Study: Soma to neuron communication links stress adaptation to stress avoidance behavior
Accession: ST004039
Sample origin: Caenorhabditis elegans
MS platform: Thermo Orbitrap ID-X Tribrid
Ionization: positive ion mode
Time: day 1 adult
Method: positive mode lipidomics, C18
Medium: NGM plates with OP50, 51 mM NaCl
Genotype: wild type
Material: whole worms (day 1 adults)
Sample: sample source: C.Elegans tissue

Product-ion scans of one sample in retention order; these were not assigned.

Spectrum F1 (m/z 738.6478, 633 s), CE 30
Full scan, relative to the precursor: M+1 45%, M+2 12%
184.0732 100
86.0964 3

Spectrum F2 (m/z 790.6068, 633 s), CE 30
184.0731 100
649.5179 34
365.3053 16
95.0856 10
650.5218 5
121.1006 5
109.1011 4
105.0694 4
93.0700 4
107.0851 4
328.2620 4
732.5555 3
86.0962 3
291.2709 3
145.1017 3
363.2926 3
133.1015 3
91.0542 3
119.0860 3
117.0696 3
201.1641 3

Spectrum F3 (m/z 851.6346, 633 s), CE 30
184.0733 100
794.5739 6
818.6123 5
188.1199 4
312.3635 4

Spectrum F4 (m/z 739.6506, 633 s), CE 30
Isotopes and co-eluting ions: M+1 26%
184.0731 100
185.0765 13
599.5024 12
86.0963 3

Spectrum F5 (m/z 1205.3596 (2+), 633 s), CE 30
184.0739 100
933.5834 27
322.9407 27
904.0568 26
167.2857 23
169.0449 23

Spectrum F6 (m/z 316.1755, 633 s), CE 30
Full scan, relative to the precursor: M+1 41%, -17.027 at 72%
236.1356 100
133.2768 94
98.0710 87
93.6864 80

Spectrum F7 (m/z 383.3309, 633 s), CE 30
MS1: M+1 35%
383.3331 100
53.7920 20
285.2761 19
347.0269 18
263.4137 18
214.6660 18
50.4824 17

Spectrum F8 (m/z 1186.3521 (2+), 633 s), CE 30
184.0722 100
792.5550 24
1419.7531 18
502.3266 16
212.9353 14
191.4654 13
196.3994 13

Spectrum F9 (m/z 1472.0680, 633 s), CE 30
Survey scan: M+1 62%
184.0732 100
185.0765 5
770.5764 4
1294.9482 3
295.8533 3
303.9934 3
247.7341 3

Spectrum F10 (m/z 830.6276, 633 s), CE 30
647.5006 100
146.9816 82
184.0732 39
771.4949 36
625.5206 22
648.5014 10
647.3604 4
185.0773 4
489.2386 3
109.1018 3
647.6429 2
253.2792 2

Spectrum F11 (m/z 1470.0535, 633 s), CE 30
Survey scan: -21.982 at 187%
184.0731 100
965.7429 5
435.1092 4
358.5377 4

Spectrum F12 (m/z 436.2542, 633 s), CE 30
288.7008 100
83.0057 94
295.8520 88
182.1210 85
91.9643 83

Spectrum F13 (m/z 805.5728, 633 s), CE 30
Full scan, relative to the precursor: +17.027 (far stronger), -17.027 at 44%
184.0730 100
589.5211 25
146.9820 18
622.4917 17
746.4863 7
204.0426 6
461.9720 6
634.4628 6

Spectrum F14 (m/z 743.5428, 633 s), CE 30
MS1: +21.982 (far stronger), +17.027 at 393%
184.0731 100
184.0523 7
243.1695 4
229.8971 4

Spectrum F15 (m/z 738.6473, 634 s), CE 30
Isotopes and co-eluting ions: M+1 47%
184.0732 100
599.5040 33
185.0765 24
186.0783 9
600.5067 8
95.0856 4
109.1012 4
86.0967 3

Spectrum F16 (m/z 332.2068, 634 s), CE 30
53.3152 100
304.5256 100
52.8426 96
66.3989 91
117.1406 86
77.3691 86
72.7103 83
58.5249 82

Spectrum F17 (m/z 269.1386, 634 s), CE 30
88.8858 100
69.7929 97
95.3099 95
57.3882 94
154.9658 83

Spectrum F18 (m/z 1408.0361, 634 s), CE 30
184.0731 100
1251.5693 14

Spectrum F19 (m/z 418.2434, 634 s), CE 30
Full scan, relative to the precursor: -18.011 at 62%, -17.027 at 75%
72.6016 100
101.2794 85

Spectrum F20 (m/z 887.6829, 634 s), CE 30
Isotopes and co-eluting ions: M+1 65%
184.0733 100
770.5773 8
301.0137 8
502.3268 7
490.3372 6
124.0589 5
227.9379 5
308.6885 4
300.0126 4

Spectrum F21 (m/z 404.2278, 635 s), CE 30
220.5575 100
247.9022 82

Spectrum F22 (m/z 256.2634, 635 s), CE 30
256.2635 100
111.0439 23
126.0590 21
170.0121 21

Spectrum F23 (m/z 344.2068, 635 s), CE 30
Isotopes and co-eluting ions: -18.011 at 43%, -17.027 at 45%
184.4416 100

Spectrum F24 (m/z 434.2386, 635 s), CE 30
109.9179 100
66.8463 97
96.1673 96
125.7578 92
89.1725 87

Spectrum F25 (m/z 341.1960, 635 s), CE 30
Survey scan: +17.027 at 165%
256.7737 100
68.6544 98
51.5042 88
56.4358 83
152.3568 81
133.5408 77
74.4526 76
130.4445 74

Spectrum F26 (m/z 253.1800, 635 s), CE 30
156.5315 100
52.3588 98
140.0235 84

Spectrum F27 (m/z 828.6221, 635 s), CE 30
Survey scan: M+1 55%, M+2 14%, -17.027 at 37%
184.0731 100
770.5648 8

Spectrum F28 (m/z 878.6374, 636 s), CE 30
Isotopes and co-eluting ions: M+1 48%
184.0730 100
778.8662 7
350.9598 7
326.3490 6
387.8182 6

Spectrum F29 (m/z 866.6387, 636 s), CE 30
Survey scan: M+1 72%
184.0731 100
615.1026 10
749.0672 10
185.2252 10
226.1081 9
123.9781 9
287.2953 8

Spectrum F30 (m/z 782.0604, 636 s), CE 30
184.0732 100
86.0962 3

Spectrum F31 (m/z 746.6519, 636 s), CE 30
184.0734 100
185.0770 19
186.0785 9
316.0090 8
133.0865 8
118.9734 6

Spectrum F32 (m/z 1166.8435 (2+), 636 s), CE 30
184.0734 100
792.5564 30
609.4844 19
770.5688 15
587.5056 13
733.4752 10
502.3261 10
2085.3406 8
731.2537 8
610.4874 8
221.1812 8
190.3844 7

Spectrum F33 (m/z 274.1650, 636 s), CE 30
257.1360 100
172.7496 83

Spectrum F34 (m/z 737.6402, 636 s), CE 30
184.0731 100
86.0964 3

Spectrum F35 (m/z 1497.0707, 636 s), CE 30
184.0732 100
1373.8649 8
185.0754 7
530.9609 7

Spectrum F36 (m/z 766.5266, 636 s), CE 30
184.0738 100
625.5051 48
583.4725 39
190.7771 29

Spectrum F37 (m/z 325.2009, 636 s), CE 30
54.0366 100
110.9186 97
73.9777 88
155.9188 88

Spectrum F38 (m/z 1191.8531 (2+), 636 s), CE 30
184.0737 100
792.5533 29
609.4916 21
502.3362 17
1759.7433 17
1158.3047 16
659.5253 16
546.8320 16
253.0747 15

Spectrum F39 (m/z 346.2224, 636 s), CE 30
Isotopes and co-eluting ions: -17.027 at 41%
117.0951 100
264.1479 99
277.7107 96
190.1687 95
337.9065 93
115.1367 93
116.8876 92
257.9476 91

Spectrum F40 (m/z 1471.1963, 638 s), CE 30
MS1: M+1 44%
184.0731 100
185.0767 6
732.5557 5
733.5594 3
